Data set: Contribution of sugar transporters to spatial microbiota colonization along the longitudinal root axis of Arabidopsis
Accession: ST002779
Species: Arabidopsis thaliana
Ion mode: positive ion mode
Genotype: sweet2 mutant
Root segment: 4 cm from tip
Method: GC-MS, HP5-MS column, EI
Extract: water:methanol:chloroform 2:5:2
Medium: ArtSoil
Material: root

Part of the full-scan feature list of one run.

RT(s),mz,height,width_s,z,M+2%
437,266.9,4.9e3,1,1,16
437,152.0,3.2e3,2,1,17
437,66.9,1.8e3,7,-,-
437,167.0,1.2e3,2,-,-
439,85.1,8.5e3,2,-,-
439,99.0,3.2e3,2,-,-
440,199.9,1.3e3,2,-,-
442,160.0,1.1e3,2,-,-
442,201.1,2.2e3,2,-,-
443,117.0,1.0e4,1,-,-
443,145.0,1.5e3,3,-,-
443,129.0,3.1e3,2,-,-
443,95.0,1.4e3,2,-,-
444,128.0,6.9e3,2,-,-
445,267.0,2.3e3,2,-,-
445,227.0,1.8e3,5,-,-
445,355.0,2.6e3,1,1,27
445,159.0,1.3e3,2,-,-
446,216.1,8.7e3,2,1,11
446,114.0,4.3e3,2,-,-
446,179.0,2.0e3,2,-,-
446,231.0,1.5e3,2,-,-
446,188.1,7.7e3,1,-,-
446,189.0,1.9e3,1,-,-
446,82.0,1.2e3,3,-,-
446,68.1,1.2e3,2,-,-
446,102.0,2.3e3,2,-,-
447,116.0,1.7e3,5,-,-
447,140.0,1.1e3,2,-,-
447,180.0,8.3e3,2,1,9
447,165.0,3.2e3,2,1,-
447,195.1,1.4e3,1,1,-
450,89.0,3.2e3,2,-,-
450,189.0,2.7e3,2,-,-
450,172.0,1.2e3,2,-,-
451,87.0,3.2e3,3,-,-
451,92.9,1.1e3,27,-,-
451,193.0,2.5e3,2,-,-
451,191.0,5.3e3,2,1,-
451,251.0,4.1e3,1,1,29
451,205.0,2.5e3,1,-,-
451,285.0,2.2e3,1,-,-
451,353.0,1.8e3,2,-,-
451,279.0,1.3e3,1,-,-
451,176.9,1.3e3,2,-,-
451,188.1,2.1e3,2,-,-
451,187.1,5.1e3,2,-,-
452,355.0,1.4e3,2,1,-
453,68.1,3.6e3,2,-,-
453,66.9,3.2e3,2,-,-
453,180.1,1.2e3,2,-,-
453,97.1,6.0e3,2,-,-
453,109.0,3.5e3,2,-,-
453,82.0,2.2e3,2,-,-
453,124.0,2.2e3,1,-,-
453,95.0,1.5e3,2,-,-
453,137.0,1.9e3,2,-,-
453,163.0,9.4e3,1,1,18
453,133.0,8.8e3,2,-,-
453,256.1,6.0e3,1,1,12
453,211.0,6.0e3,1,1,13
453,195.0,3.4e3,1,-,-
455,168.0,1.2e3,2,-,-
455,166.0,1.9e3,2,-,-
455,151.0,3.4e3,2,-,-
458,185.9,1.2e3,2,-,-
458,241.0,2.6e3,1,1,-
458,187.0,2.3e3,1,-,-
460,188.0,1.2e3,2,-,-
460,176.1,9.9e3,2,1,10
460,100.0,5.4e3,2,-,-
460,218.1,4.1e3,1,1,10
460,120.0,1.6e3,2,-,-
460,173.0,1.5e3,2,-,-
460,146.1,1.0e4,2,-,-
460,86.0,9.5e3,2,-,-
460,191.1,9.0e3,2,1,13
460,119.0,8.2e3,2,-,-
460,104.0,6.7e3,1,-,-
460,101.0,5.0e3,2,-,-
460,171.1,4.3e3,1,-,-
460,116.0,3.8e3,2,-,-
460,162.0,3.8e3,1,-,-
460,105.0,3.6e3,3,-,-
460,61.0,2.8e3,2,-,-
460,189.0,2.2e3,1,-,-
460,172.0,1.7e3,1,-,-
460,204.0,1.5e3,2,-,-
460,190.1,1.4e3,1,-,-
460,128.9,1.3e3,2,-,-
460,120.9,1.2e3,2,-,-
460,88.0,2.7e3,2,-,-
460,187.0,1.1e3,1,-,-
461,253.0,7.3e3,1,1,11
461,225.0,3.3e3,1,1,-
461,227.0,2.6e3,2,1,11
461,236.9,2.2e3,1,1,-
462,216.0,2.9e3,2,-,-
463,188.0,2.5e3,1,-,-
463,172.0,1.4e3,1,-,-
